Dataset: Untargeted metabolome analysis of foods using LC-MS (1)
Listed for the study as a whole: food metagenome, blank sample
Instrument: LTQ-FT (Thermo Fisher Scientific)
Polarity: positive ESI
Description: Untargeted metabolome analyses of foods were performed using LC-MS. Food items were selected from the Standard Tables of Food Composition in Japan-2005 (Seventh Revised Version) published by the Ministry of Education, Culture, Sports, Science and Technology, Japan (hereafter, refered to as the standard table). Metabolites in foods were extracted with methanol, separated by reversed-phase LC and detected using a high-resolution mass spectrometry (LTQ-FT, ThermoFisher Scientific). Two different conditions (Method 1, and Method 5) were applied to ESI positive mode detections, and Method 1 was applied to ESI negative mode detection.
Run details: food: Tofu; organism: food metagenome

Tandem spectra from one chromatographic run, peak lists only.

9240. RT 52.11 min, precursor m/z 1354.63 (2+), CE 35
1336.1741 <0.10>
1786.3674 <0.21>
1902.9745 <0.12>
1905.4420 <0.15>
1938.2635 <0.10>
1943.7760 <0.10>
1945.0304 <0.22>
1966.2668 <0.41>
1971.4988 <0.10>
1979.2860 <0.16>
1980.8339 <0.12>
1990.4207 <1.00>
1991.6263 <0.21>
1995.9413 <0.11>

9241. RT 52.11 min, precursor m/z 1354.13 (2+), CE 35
1325.9595 <0.15>
1341.3181 <0.08>
1866.7668 <0.11>
1885.0276 <0.38>
1889.2640 <0.14>
1903.1971 <0.10>
1931.6979 <0.58>
1948.0247 <0.13>
1949.5358 <0.12>
1958.7948 <1.00>
1979.7365 <0.09>
1981.0560 <0.17>
1986.0712 <0.15>
1988.1146 <0.26>

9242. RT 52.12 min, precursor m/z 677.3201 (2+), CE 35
362.7784 <0.56>
505.3029 <0.27>
591.4097 <0.22>
641.1782 <0.67>
660.5602 <1.00>
796.9695 <0.17>
853.7503 <0.15>
1196.4458 <0.18>

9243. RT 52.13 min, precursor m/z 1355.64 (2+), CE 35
1826.3761 <0.28>
1838.4393 <1.00>
1873.0992 <0.37>
1882.6305 <0.22>
1884.9869 <0.38>
1942.7006 <0.35>
1945.1438 <0.48>
1948.6721 <0.40>
1959.6917 <0.39>
1968.4496 <0.93>
1977.3392 <0.25>
1981.1091 <0.30>
1984.4417 <0.38>
1989.9294 <0.68>

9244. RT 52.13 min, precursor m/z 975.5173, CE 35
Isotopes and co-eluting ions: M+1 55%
440.3579 <0.21>
458.2941 <0.39>
459.5633 <0.41>
754.5129 <0.25>
817.6050 <0.49>
838.1349 <1.00>
883.1948 <0.21>
894.5333 <0.35>
895.2244 <0.31>
913.0626 <0.34>
916.2112 <0.33>
948.5711 <0.45>
952.3463 <0.98>
966.4478 <0.38>

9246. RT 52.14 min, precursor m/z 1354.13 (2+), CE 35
1335.5795 <0.06>
1877.4769 <0.05>
1898.7533 <0.06>
1913.6029 <0.04>
1926.3046 <0.05>
1928.0710 <0.04>
1944.2473 <0.09>
1948.5657 <0.04>
1979.3152 <1.00>
1984.2806 <0.33>
1993.7159 <0.05>

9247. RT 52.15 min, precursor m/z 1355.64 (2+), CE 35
1808.5941 <0.15>
1845.2223 <0.22>
1861.7521 <0.22>
1913.6613 <1.00>
1921.9973 <0.47>
1926.9945 <0.15>
1942.7781 <0.71>
1946.3236 <0.81>
1948.1766 <0.35>
1959.5214 <0.16>
1975.3118 <0.30>
1981.4368 <0.91>
1992.0250 <0.60>
1998.5339 <0.45>

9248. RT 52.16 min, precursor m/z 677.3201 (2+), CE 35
230.2287 <0.64>
277.2304 <0.43>
513.4418 <0.46>
563.9340 <0.19>
569.2466 <0.27>
626.1046 <0.21>
724.3743 <0.18>
786.9961 <1.00>
899.4106 <0.64>
901.7040 <0.64>
1030.4521 <0.65>
1033.8318 <0.54>
1204.0621 <0.36>
1230.9529 <0.21>

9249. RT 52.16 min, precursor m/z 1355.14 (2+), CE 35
1795.1848 <0.21>
1840.3231 <0.15>
1863.1433 <0.04>
1895.8210 <0.08>
1918.7001 <1.00>
1950.5074 <0.60>
1952.4012 <0.11>
1954.9464 <0.14>
1963.5599 <0.05>
1970.5802 <0.20>
1972.0336 <0.15>
1972.9320 <0.09>
1996.9236 <0.19>
1999.6407 <0.06>

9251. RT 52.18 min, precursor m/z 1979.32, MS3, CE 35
1744.2715 <0.11>
1800.2593 <0.23>
1862.5986 <0.17>
1867.6602 <0.28>
1900.0276 <1.00>
1906.5098 <0.30>
1908.6472 <0.21>
1913.2605 <0.24>
1920.0408 <0.10>
1922.7520 <0.62>
1940.2012 <0.12>
1942.0823 <0.11>
1950.3582 <0.13>
1955.7732 <0.11>

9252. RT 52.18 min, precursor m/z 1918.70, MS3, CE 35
1683.3564 <0.46>
1778.7893 <0.14>
1796.0776 <0.43>
1824.9773 <0.27>
1832.6868 <0.40>
1846.5767 <0.14>
1858.9302 <0.87>
1872.8176 <0.13>
1885.8484 <0.12>
1889.6370 <0.47>
1903.5537 <0.14>
1908.6125 <0.55>
1909.6194 <0.42>
1913.9412 <1.00>

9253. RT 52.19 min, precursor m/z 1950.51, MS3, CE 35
1841.9424 <0.08>
1867.6240 <0.06>
1868.9590 <0.06>
1882.2388 <0.07>
1903.3594 <0.85>
1909.2371 <1.00>
1919.5061 <0.93>
1923.9231 <0.08>
1927.9800 <0.19>
1929.4280 <0.19>
1938.9146 <0.09>
1941.0488 <0.10>
1944.2688 <0.06>
1946.0615 <0.05>

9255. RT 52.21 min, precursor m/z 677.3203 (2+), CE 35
376.8238 <0.12>
379.4648 <0.30>
513.6562 <0.47>
530.9008 <0.52>
531.7300 <0.72>
631.5382 <0.27>
646.3668 <0.78>
653.2158 <0.79>
657.1487 <0.20>
661.4611 <0.46>
673.4602 <0.28>
885.8869 <1.00>

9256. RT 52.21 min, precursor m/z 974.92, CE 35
921.3909 <0.15>
922.0449 <0.18>
929.0272 <0.37>
931.2755 <0.13>
937.8237 <0.18>
938.8139 <0.13>
942.0949 <0.27>
946.2216 <0.24>
950.2122 <1.00>
952.4082 <0.13>
955.9550 <0.39>
956.6518 <0.21>
958.8013 <0.22>
963.7985 <0.24>

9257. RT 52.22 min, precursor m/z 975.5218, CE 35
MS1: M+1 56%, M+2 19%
381.8770 <0.16>
616.2906 <0.16>
877.3108 <0.18>
908.4987 <0.18>
930.8596 <0.27>
940.1721 <0.76>
945.1667 <0.31>
947.8729 <0.78>
951.9058 <0.66>
952.5307 <1.00>
953.1392 <0.40>
955.8221 <0.15>
956.9932 <0.19>
965.5020 <0.31>

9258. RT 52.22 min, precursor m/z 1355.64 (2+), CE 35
1894.5177 <0.33>
1901.6453 <0.14>
1918.8439 <0.24>
1927.5665 <0.09>
1947.2205 <0.12>
1949.0597 <0.23>
1953.4031 <0.11>
1959.7267 <0.10>
1969.2709 <0.07>
1983.9486 <0.10>
1991.9222 <0.26>
1993.0388 <0.17>
1994.4021 <0.15>
1997.0372 <1.00>

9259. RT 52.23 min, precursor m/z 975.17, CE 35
921.5901 <0.14>
928.5068 <0.24>
938.2051 <0.28>
939.4003 <0.10>
942.5596 <0.31>
943.4898 <0.14>
945.0493 <0.11>
945.9199 <0.14>
946.8716 <0.14>
950.2823 <1.00>
955.6563 <0.25>
956.3262 <0.29>
958.9536 <0.11>
963.8038 <0.26>

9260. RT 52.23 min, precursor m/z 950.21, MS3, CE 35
710.4323 <0.12>
878.6619 <0.17>
889.2077 <0.14>
897.0573 <0.28>
897.8428 <0.15>
903.6245 <0.33>
910.8803 <0.13>
913.4808 <0.39>
917.3126 <0.43>
922.2321 <0.18>
926.6993 <0.14>
931.1419 <0.12>
936.0189 <0.22>
938.3035 <1.00>

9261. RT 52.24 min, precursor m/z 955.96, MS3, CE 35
891.4155 <1.00>
905.2171 <0.63>
942.2189 <0.70>

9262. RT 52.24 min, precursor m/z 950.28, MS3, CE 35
877.8911 <0.24>
879.2100 <0.14>
895.1541 <0.46>
904.1135 <0.48>
909.4534 <0.27>
916.9219 <0.86>
919.7927 <0.43>
924.1962 <0.44>
927.1240 <0.44>
928.2994 <0.62>
929.6260 <0.46>
931.0136 <1.00>
931.8542 <0.40>
938.8211 <0.70>

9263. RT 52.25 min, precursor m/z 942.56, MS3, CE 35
496.3686 <0.56>
618.8857 <0.08>
867.6981 <1.00>
885.0789 <0.20>
913.1322 <0.80>
923.7231 <0.85>

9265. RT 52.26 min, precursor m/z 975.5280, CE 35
929.0731 <0.11>
935.5761 <0.09>
937.6601 <0.12>
938.5132 <0.18>
942.3381 <0.17>
943.0206 <0.17>
945.5845 <0.17>
946.4843 <0.11>
950.3144 <1.00>
951.3911 <0.18>
956.2668 <0.47>
957.3333 <0.08>
963.3766 <0.11>
963.9988 <0.24>

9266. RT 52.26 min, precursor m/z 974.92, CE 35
913.4529 <0.09>
928.2706 <0.13>
929.0338 <0.15>
937.9832 <0.15>
941.9146 <0.19>
942.5750 <0.13>
943.2819 <0.20>
946.0995 <0.17>
950.1395 <1.00>
951.6929 <0.10>
955.9827 <0.40>
956.9261 <0.14>
958.8640 <0.09>
963.4601 <0.31>

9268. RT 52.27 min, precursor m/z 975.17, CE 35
913.3901 <0.08>
921.7557 <0.09>
928.4868 <0.17>
938.1675 <0.21>
939.2791 <0.08>
942.6351 <0.33>
945.5272 <0.22>
947.0652 <0.09>
950.2386 <1.00>
951.5279 <0.15>
956.0649 <0.37>
957.1287 <0.17>
959.3144 <0.09>
963.6309 <0.31>

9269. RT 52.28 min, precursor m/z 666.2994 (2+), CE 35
337.0548 <0.13>
337.8710 <0.14>
406.2072 <0.15>
502.9186 <0.21>
593.1066 <0.28>
616.3362 <0.16>
629.3311 <0.23>
630.4097 <0.16>
647.2435 <0.63>
647.9593 <0.71>
648.5641 <1.00>
759.3696 <0.17>
847.3193 <0.20>
1023.2642 <0.24>

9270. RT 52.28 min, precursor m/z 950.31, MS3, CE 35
885.1190 <0.35>
903.6113 <0.34>
906.4305 <0.27>
915.1379 <0.28>
917.0151 <0.80>
919.8368 <0.20>
920.9128 <0.25>
921.6740 <0.79>
922.3754 <0.33>
931.3829 <1.00>
932.5540 <0.57>
934.5781 <0.33>
938.3182 <0.68>
939.2997 <0.55>

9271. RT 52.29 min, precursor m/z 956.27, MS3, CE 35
641.0153 <0.09>
773.9647 <0.14>
883.5273 <0.81>
900.3464 <0.78>
908.5087 <0.48>
909.7989 <0.40>
919.7242 <1.00>
928.0919 <0.15>
928.7278 <0.23>
944.4819 <0.26>

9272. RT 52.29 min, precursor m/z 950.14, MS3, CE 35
667.0082 <0.33>
860.5199 <0.38>
874.0460 <0.78>
897.0139 <0.28>
899.2492 <0.53>
903.5464 <1.00>
906.5430 <0.29>
913.7814 <0.39>
919.9883 <0.48>
920.8941 <0.54>
931.2313 <0.28>
934.1467 <0.69>
936.9749 <0.65>
940.9241 <0.66>

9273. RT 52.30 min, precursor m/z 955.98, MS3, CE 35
501.7402 <0.27>
569.3134 <0.93>
851.6382 <0.26>
893.0507 <1.00>
894.8057 <0.96>
899.8742 <0.36>
919.6281 <0.51>
920.9096 <0.52>
923.4747 <0.24>
944.3133 <0.95>

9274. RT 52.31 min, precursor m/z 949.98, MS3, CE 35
806.7621 <0.09>
861.7641 <0.08>
873.1212 <0.17>
890.8603 <0.11>
896.8982 <0.84>
906.4699 <0.38>
923.3910 <0.34>
931.1454 <1.00>
932.5952 <0.22>
934.3237 <0.29>
939.1838 <0.71>

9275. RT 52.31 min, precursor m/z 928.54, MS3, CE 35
883.0814 <0.54>
885.0740 <0.82>
889.1899 <0.52>
893.0779 <0.30>
899.4925 <0.37>
905.4202 <1.00>
910.2435 <0.56>
917.2297 <0.50>

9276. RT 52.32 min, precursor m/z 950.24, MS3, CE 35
881.0165 <0.22>
883.5865 <0.34>
896.7313 <0.56>
901.9833 <0.35>
903.3004 <0.35>
903.9838 <1.00>
917.0516 <0.41>
920.9713 <0.45>
921.6357 <0.41>
926.4619 <0.26>
927.8419 <0.49>
930.9285 <0.44>
936.3479 <0.22>
939.1866 <0.67>

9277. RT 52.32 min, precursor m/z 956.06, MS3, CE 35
287.1411 <0.21>
875.8129 <0.63>
886.3715 <1.00>
898.8795 <0.50>
899.7419 <0.61>
906.0184 <0.10>
922.8732 <0.85>
923.6783 <0.54>
931.2090 <0.51>
933.1746 <0.05>
937.1694 <0.99>

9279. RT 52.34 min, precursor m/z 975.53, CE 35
921.7078 <0.18>
928.6133 <0.27>
935.3353 <0.12>
938.2359 <0.51>
942.2475 <0.46>
943.0408 <0.32>
946.4556 <0.42>
949.9982 <0.88>
950.6425 <1.00>
951.8227 <0.18>
956.0753 <0.59>
957.1797 <0.17>
959.7659 <0.24>
963.7383 <0.56>

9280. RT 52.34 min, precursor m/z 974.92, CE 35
921.6324 <0.30>
928.4995 <0.25>
929.3376 <0.10>
938.0455 <0.35>
942.0361 <0.27>
943.4106 <0.11>
944.9722 <0.09>
945.9142 <0.09>
950.0835 <1.00>
950.9929 <0.14>
955.9055 <0.21>
956.6563 <0.12>
959.1499 <0.09>
963.5462 <0.23>

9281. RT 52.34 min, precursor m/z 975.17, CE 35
921.7424 <0.23>
928.4755 <0.21>
929.2683 <0.24>
930.9239 <0.15>
937.8276 <0.24>
942.2400 <0.35>
943.3817 <0.16>
945.2448 <0.15>
949.5527 <0.19>
950.3192 <1.00>
952.2759 <0.13>
955.7883 <0.34>
956.7968 <0.19>
963.4212 <0.40>

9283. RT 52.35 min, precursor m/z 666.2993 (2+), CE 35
469.3442 <0.53>
579.3603 <0.55>
593.0002 <0.72>
615.9122 <0.26>
616.6708 <0.22>
630.1959 <0.81>
633.3008 <0.46>
647.3500 <0.72>
648.3925 <1.00>
656.9064 <0.38>
829.1830 <0.32>
847.2654 <0.31>
1023.7300 <0.21>
1059.1238 <0.24>

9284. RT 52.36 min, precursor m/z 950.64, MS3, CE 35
875.1807 <0.55>
878.4864 <0.63>
885.7063 <0.93>
892.9099 <0.41>
897.2261 <0.82>
897.9158 <0.70>
899.1971 <0.84>
904.1125 <0.59>
913.4860 <1.00>
917.0098 <0.29>
917.9926 <0.73>
926.5430 <0.73>
931.5690 <0.67>
934.0681 <0.50>

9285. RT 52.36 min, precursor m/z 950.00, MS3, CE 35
792.4408 <0.65>
829.3902 <0.82>
860.1014 <0.90>
881.5421 <0.69>
884.8745 <0.51>
896.3198 <0.26>
897.7518 <0.39>
899.7474 <0.20>
908.5329 <0.94>
922.0045 <1.00>
931.1489 <0.54>
934.4294 <0.33>
937.9083 <0.22>
938.9934 <0.53>

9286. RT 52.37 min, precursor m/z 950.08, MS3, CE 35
830.5748 <0.09>
844.8594 <0.27>
876.1842 <0.68>
884.9291 <0.77>
892.4638 <0.45>
897.3465 <0.56>
912.9663 <0.27>
921.3419 <0.28>
925.2932 <0.67>
926.9514 <0.23>
931.0899 <1.00>
934.5850 <0.30>
938.6634 <0.47>
942.6926 <0.06>

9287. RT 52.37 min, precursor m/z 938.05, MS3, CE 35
602.4766 <0.06>
892.2634 <0.37>
901.8663 <1.00>
923.8738 <0.12>

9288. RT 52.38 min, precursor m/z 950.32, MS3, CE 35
900.2822 <0.11>
913.5052 <0.05>
917.5110 <0.23>
922.1190 <0.22>
925.5502 <0.04>
926.9484 <0.17>
927.6417 <0.06>
931.0613 <1.00>
931.6834 <0.07>
933.1143 <0.11>
939.2000 <0.36>

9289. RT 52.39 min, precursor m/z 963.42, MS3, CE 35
287.0795 <0.20>
641.2620 <0.21>
840.8076 <0.13>
920.1947 <0.27>
931.3291 <1.00>
952.2354 <0.44>

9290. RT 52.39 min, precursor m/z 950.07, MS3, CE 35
844.2596 <0.16>
899.4193 <0.33>
902.1223 <0.05>
903.8599 <0.20>
906.4011 <0.14>
913.5817 <0.12>
917.4456 <0.98>
922.1425 <0.26>
926.9374 <1.00>
928.6306 <0.11>
931.3417 <0.52>
932.7416 <0.06>
934.4695 <0.32>
938.7507 <0.67>

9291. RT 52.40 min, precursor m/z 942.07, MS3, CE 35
591.1854 <0.12>
865.0920 <0.18>
875.1762 <0.17>
913.7468 <1.00>
919.1403 <0.44>
931.2473 <0.25>

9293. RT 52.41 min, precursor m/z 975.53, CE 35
921.8998 <0.45>
929.0383 <0.23>
930.6334 <0.17>
938.1841 <0.57>
942.2988 <0.56>
943.3176 <0.24>
945.9201 <0.36>
949.4796 <0.31>
950.1462 <1.00>
950.8154 <0.73>
956.0869 <0.99>
956.9279 <0.35>
959.2068 <0.22>
963.7991 <0.81>

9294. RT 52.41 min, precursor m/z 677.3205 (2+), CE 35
413.1133 <0.43>
443.4417 <0.47>
469.6468 <0.43>
512.3465 <0.50>
515.2494 <0.64>
559.5872 <0.39>
570.2048 <0.50>
619.2397 <0.62>
644.8441 <1.00>
659.3583 <0.59>
777.8463 <0.56>
847.5911 <0.75>
853.1463 <0.85>
1088.6863 <0.47>

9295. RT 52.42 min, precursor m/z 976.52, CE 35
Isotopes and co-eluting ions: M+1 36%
918.9306 <0.19>
929.8046 <0.16>
932.3000 <0.11>
938.8580 <0.32>
939.4819 <0.21>
943.5200 <0.16>
946.6556 <0.23>
947.4590 <0.17>
948.2458 <0.15>
950.0610 <0.14>
951.2982 <1.00>
952.4514 <0.35>
957.0808 <0.39>
964.6467 <0.52>

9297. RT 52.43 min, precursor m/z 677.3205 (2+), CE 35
246.9944 <0.13>
294.1986 <0.18>
515.3625 <0.19>
588.1480 <0.13>
628.9130 <0.14>
645.2806 <0.36>
659.4364 <0.53>
743.1777 <0.12>
765.3865 <0.12>
813.5737 <0.25>
891.0312 <0.17>
937.4373 <0.18>
975.1499 <1.00>
1010.0375 <0.12>

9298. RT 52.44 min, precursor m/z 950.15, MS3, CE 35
729.5263 <0.24>
813.6956 <0.25>
878.3934 <0.55>
884.0972 <0.35>
896.6686 <0.67>
902.0457 <0.25>
903.2315 <0.48>
910.9113 <0.37>
913.1923 <0.72>
917.1816 <0.34>
921.6228 <0.38>
925.0714 <0.20>
930.7767 <1.00>
939.3508 <0.18>

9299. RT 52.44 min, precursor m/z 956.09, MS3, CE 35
410.9059 <0.07>
510.2547 <0.05>
547.7252 <0.05>
836.6391 <0.08>
887.8918 <0.60>
895.8712 <0.39>
910.1713 <0.55>
915.7718 <0.57>
922.8977 <1.00>
926.9102 <0.14>
928.0746 <0.14>
931.3543 <0.20>
932.1155 <0.73>
937.8036 <0.63>

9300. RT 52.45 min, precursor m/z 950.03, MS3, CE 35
854.5472 <0.65>
896.7382 <0.57>
898.8967 <0.62>
901.5208 <0.26>
903.3500 <0.20>
912.9402 <0.69>
915.0356 <0.53>
917.3376 <0.95>
923.9417 <1.00>
925.3470 <0.23>
927.0939 <0.45>
930.9857 <0.69>
932.8623 <0.40>
936.9035 <0.23>

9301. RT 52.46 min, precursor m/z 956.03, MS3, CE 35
269.6068 <0.11>
643.0150 <0.38>
673.8082 <0.43>
900.1485 <0.22>
902.6078 <0.44>
904.9488 <1.00>
923.4389 <0.11>
924.2505 <0.44>
931.1885 <0.60>
935.5298 <0.16>
937.3391 <0.39>
940.6284 <0.68>
942.2151 <0.12>
944.8171 <0.33>

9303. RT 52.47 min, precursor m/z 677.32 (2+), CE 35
218.3178 <0.21>
464.7425 <0.25>
584.2145 <0.20>
591.2653 <0.19>
632.9399 <0.37>
645.1311 <0.82>
654.5041 <0.27>
659.2201 <1.00>
803.5871 <0.19>
805.0681 <0.41>
837.6196 <0.32>
1028.8607 <0.69>
1088.7607 <0.34>
1107.6074 <0.26>

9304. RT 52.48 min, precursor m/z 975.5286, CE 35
922.4236 <0.33>
929.1508 <0.42>
929.8886 <0.41>
932.0600 <0.21>
938.6790 <0.13>
943.0137 <0.21>
943.7221 <0.16>
947.7426 <0.28>
951.1429 <1.00>
952.2483 <0.25>
956.8655 <0.51>
957.7037 <0.18>
960.5173 <0.20>
964.4973 <0.73>

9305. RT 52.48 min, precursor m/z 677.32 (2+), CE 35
400.2329 <0.06>
403.1793 <0.07>
439.9893 <0.06>
481.0654 <0.07>
619.6578 <0.08>
633.3857 <0.24>
645.3743 <0.05>
659.3527 <0.25>
661.7986 <0.24>
665.6293 <0.06>
813.1816 <0.19>
914.2490 <0.05>
975.0363 <1.00>
1028.8866 <0.23>

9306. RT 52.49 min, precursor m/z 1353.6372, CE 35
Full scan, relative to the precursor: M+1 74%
780.2761 <0.44>
875.4567 <0.77>
1207.2695 <0.25>
1222.9999 <0.56>
1259.5073 <0.72>
1309.5863 <0.28>
1316.5852 <0.34>
1341.4608 <1.00>

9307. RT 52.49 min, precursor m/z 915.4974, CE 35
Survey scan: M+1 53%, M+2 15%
323.1486 <0.25>
699.4168 <0.14>
836.9141 <1.00>
845.7343 <0.35>
862.2424 <0.20>
895.4368 <0.32>
897.2704 <0.35>
900.8375 <0.25>

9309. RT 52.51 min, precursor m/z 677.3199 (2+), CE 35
462.2573 <0.32>
514.6951 <0.37>
515.4131 <0.25>
565.8443 <0.34>
592.2256 <0.34>
605.2053 <0.31>
616.3080 <0.25>
631.2944 <0.24>
645.4236 <0.40>
659.0844 <1.00>
966.5804 <0.54>
974.4644 <0.54>
975.3358 <0.84>
999.1650 <0.57>

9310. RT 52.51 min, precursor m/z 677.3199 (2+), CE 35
505.7305 <0.15>
514.9908 <0.33>
582.3534 <0.13>
596.0557 <0.19>
615.5350 <0.25>
632.7238 <0.16>
659.3985 <0.38>
813.0707 <0.30>
848.5020 <0.22>
957.2229 <0.17>
974.7986 <0.97>
975.4536 <1.00>
1029.0923 <0.24>
1107.2061 <0.20>

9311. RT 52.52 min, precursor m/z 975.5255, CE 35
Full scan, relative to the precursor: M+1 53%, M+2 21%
484.0022 <0.07>
914.0655 <0.41>
922.3575 <0.41>
929.9446 <0.43>
932.2097 <0.14>
935.7390 <0.10>
939.5286 <0.27>
940.2571 <0.13>
943.3418 <0.35>
944.5398 <0.42>
951.4354 <1.00>
957.2437 <0.68>
960.7043 <0.12>
964.5234 <0.47>

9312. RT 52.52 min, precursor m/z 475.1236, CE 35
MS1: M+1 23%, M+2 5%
271.0855 <1.00>

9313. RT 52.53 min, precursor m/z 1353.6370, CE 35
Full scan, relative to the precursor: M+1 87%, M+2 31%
862.5271 <0.11>
1151.0613 <0.16>
1207.4758 <0.99>
1265.4375 <0.17>
1290.2891 <0.13>
1309.3817 <0.17>
1335.4396 <0.33>
1336.4012 <1.00>

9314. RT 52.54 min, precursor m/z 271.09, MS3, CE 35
144.9606 <0.14>
148.9518 <0.28>
152.9938 <0.70>
159.0751 <0.16>
186.9858 <0.13>
197.1518 <0.06>
203.1400 <0.05>
215.0995 <1.00>
225.0779 <0.13>
229.0946 <0.05>
243.0993 <0.81>
253.0676 <0.40>

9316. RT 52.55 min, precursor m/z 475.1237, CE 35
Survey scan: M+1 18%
271.0919 <1.00>

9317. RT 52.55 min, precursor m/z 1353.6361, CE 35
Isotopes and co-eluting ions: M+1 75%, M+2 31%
823.4708 <0.18>
863.6864 <0.23>
869.3925 <0.32>
1144.9954 <0.30>
1152.0474 <0.24>
1239.3375 <0.11>
1257.3599 <0.36>
1267.8950 <0.23>
1310.1232 <1.00>
1336.1453 <0.79>

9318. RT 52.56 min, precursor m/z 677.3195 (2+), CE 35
246.6290 <0.13>
497.6562 <0.16>
530.8718 <0.18>
603.8416 <0.12>
605.2300 <0.18>
616.8572 <0.11>
634.5676 <0.15>
646.1785 <0.13>
814.1862 <0.44>
941.6296 <0.28>
974.9651 <0.34>
976.0869 <1.00>
1030.3547 <0.16>
1108.3058 <0.12>

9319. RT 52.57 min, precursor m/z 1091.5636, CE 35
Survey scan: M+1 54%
399.8158 <0.57>
693.2917 <0.76>
817.2280 <1.00>
932.1901 <0.21>
933.3872 <0.33>
989.5245 <0.16>
1073.3101 <0.42>

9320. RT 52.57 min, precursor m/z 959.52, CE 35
423.3707 <0.37>
441.9991 <0.16>
498.2292 <0.17>
504.5095 <0.22>
588.4517 <0.22>
599.3937 <0.49>
614.8622 <0.23>
868.4257 <0.20>
873.4241 <0.18>
885.6553 <0.52>
897.3743 <0.39>
938.6605 <1.00>
942.4871 <0.30>
951.3921 <0.29>

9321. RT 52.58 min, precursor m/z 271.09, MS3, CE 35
145.0595 <0.18>
149.0119 <0.24>
152.9335 <0.67>
159.0946 <0.13>
164.9505 <0.06>
187.0565 <0.08>
215.0505 <1.00>
225.1349 <0.07>
243.1638 <0.60>
253.1831 <0.49>

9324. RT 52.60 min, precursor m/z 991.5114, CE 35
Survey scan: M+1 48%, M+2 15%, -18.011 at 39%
261.1032 <0.18>
455.5184 <0.54>
473.0857 <0.17>
491.0007 <0.17>
540.0146 <0.12>
555.4998 <0.10>
595.6993 <0.29>
613.7148 <0.20>
631.3804 <1.00>
649.4257 <0.41>
833.0586 <0.20>
879.7460 <0.15>
935.0695 <0.24>
973.0035 <0.18>

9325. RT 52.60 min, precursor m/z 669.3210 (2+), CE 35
211.0737 <0.46>
535.0543 <0.38>
607.3032 <0.89>
617.3917 <0.31>
631.0286 <0.88>
632.5902 <0.36>
637.1959 <0.28>
641.3224 <0.53>
651.1553 <1.00>
769.6667 <0.45>
772.7722 <0.29>
830.7994 <0.56>
937.0322 <0.43>
1162.4021 <0.31>

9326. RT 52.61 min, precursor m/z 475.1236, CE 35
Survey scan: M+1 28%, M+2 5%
271.0834 <1.00>

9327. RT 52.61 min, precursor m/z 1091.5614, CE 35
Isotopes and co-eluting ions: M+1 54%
817.6987 <0.86>
1011.1877 <1.00>
1073.7726 <0.98>

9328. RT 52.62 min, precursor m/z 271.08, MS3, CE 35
132.7814 <0.06>
148.9861 <0.26>
152.8770 <0.73>
159.0603 <0.11>
165.0582 <0.06>
187.1923 <0.07>
197.0191 <0.10>
215.1393 <1.00>
225.1275 <0.09>
243.1422 <0.88>
253.1093 <0.46>

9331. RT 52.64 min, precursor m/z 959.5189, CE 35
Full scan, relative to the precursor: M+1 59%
379.1177 <0.47>
435.2481 <0.35>
585.1160 <0.26>
615.3205 <0.44>
651.3669 <0.33>
683.6396 <0.97>
711.0861 <0.78>
779.8096 <0.46>
797.2043 <0.42>
829.5479 <0.52>
885.6722 <1.00>
897.5930 <0.34>
934.4545 <0.36>
939.5085 <0.35>

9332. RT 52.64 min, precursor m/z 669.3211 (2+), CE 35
490.7120 <0.46>
505.3026 <0.65>
552.0379 <0.38>
578.3795 <0.52>
586.2863 <0.62>
595.7523 <0.90>
633.0040 <0.42>
637.6670 <0.39>
639.2068 <0.79>
651.5013 <1.00>
795.6090 <0.75>
829.6653 <0.44>
942.4468 <0.41>
1073.5398 <0.50>

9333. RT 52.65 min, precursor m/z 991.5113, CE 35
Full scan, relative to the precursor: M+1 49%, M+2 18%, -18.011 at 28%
437.3394 <0.47>
455.4958 <0.18>
456.8311 <0.14>
500.9000 <0.10>
595.1187 <0.33>
613.2250 <0.16>
631.4352 <0.66>
815.2473 <0.36>
828.2318 <0.16>
829.3192 <0.17>
926.3445 <0.15>
956.4319 <0.52>
969.2596 <0.58>
979.1318 <1.00>

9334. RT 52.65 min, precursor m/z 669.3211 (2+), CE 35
277.3608 <0.40>
465.5048 <0.40>
492.1428 <0.31>
607.7159 <0.17>
623.2099 <0.41>
637.2698 <0.45>
638.3135 <0.43>
641.0154 <0.62>
651.2086 <1.00>
660.5131 <0.36>
679.8796 <0.46>
959.0202 <0.17>
1029.4594 <0.45>
1091.1118 <0.27>

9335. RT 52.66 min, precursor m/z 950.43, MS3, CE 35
273.2310 <0.10>
411.4816 <0.13>
914.9164 <1.00>
917.7466 <0.43>

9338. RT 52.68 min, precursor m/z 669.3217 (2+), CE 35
253.5258 <0.24>
407.2108 <0.39>
470.6907 <0.27>
507.1365 <0.22>
583.9614 <0.29>
594.0826 <0.40>
595.7521 <0.38>
600.0218 <0.21>
605.9675 <0.26>
622.9975 <0.24>
650.7087 <1.00>
652.1911 <0.30>
879.3440 <0.33>
1110.4303 <0.32>

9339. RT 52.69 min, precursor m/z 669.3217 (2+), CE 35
189.6056 <0.38>
217.3382 <0.33>
420.0976 <0.31>
505.8564 <0.64>
536.1188 <0.67>
540.3619 <0.37>
611.1120 <0.50>
623.0574 <0.33>
642.4235 <0.57>
644.6439 <0.49>
660.0760 <1.00>
687.0038 <0.33>
717.9747 <0.55>
946.1014 <0.31>

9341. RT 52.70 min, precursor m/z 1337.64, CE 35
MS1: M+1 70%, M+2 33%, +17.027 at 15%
724.0721 <0.28>
1275.3835 <1.00>

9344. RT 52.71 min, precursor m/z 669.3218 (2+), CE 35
188.0610 <0.07>
311.3212 <0.17>
450.2623 <0.09>
540.3982 <0.37>
571.5522 <0.15>
588.4755 <0.20>
649.0828 <0.17>
651.2804 <1.00>
705.3573 <0.08>
945.2297 <0.11>
959.1401 <0.20>
960.6258 <0.08>
1028.5686 <0.23>
1091.4113 <0.18>

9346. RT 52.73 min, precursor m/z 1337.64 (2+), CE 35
1866.1910 <0.19>
1918.6311 <0.32>
1935.1346 <0.12>
1939.9786 <0.20>
1948.7894 <0.13>
1960.9733 <0.11>
1967.9052 <0.26>
1972.9524 <0.18>
1979.8142 <0.51>
1980.8490 <0.10>
1982.4606 <0.22>
1989.0914 <0.41>
1996.6295 <0.12>
1999.2267 <1.00>

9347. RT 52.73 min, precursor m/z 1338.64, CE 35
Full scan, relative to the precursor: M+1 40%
804.4006 <0.80>
1270.0577 <1.00>

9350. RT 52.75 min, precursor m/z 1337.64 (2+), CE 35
1924.0286 <0.11>
1939.3170 <0.55>
1940.0182 <0.18>
1951.7351 <0.07>
1954.3715 <0.61>
1960.6600 <0.06>
1963.7816 <0.08>
1969.0157 <0.52>
1970.6437 <0.11>
1975.5853 <0.11>
1980.7504 <0.05>
1985.8304 <1.00>
1993.2653 <0.07>
1995.3918 <0.12>

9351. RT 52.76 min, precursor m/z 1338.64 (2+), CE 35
1813.5310 <0.08>
1902.0006 <0.13>
1922.4535 <0.13>
1925.6649 <0.07>
1936.3004 <0.13>
1939.7527 <0.18>
1941.0385 <0.08>
1943.2439 <0.18>
1957.1205 <1.00>
1964.0099 <0.16>
1970.6908 <0.11>
1977.7649 <0.07>
1987.1212 <0.14>
1997.2811 <0.08>

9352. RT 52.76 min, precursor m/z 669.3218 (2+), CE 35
256.6412 <0.17>
508.0557 <0.73>
595.7126 <0.26>
597.3420 <0.78>
601.9776 <0.21>
605.0974 <0.29>
610.3510 <0.29>
638.2106 <0.31>
649.8557 <0.27>
652.4595 <0.40>
653.2713 <1.00>
766.5944 <0.81>
965.2166 <0.51>
1069.9077 <0.17>

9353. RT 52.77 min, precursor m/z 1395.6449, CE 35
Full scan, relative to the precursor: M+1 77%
1219.0388 <1.00>

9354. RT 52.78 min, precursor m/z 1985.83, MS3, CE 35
1904.4182 <0.21>
1928.7681 <0.12>
1936.4734 <0.12>
1940.1238 <0.36>
1940.8093 <1.00>
1941.9729 <0.15>
1949.6843 <0.29>
1958.6516 <0.06>
1963.2793 <0.06>
1964.3533 <0.08>
1966.0735 <0.30>
1971.5649 <0.07>
1979.9631 <0.10>
1984.1140 <0.09>
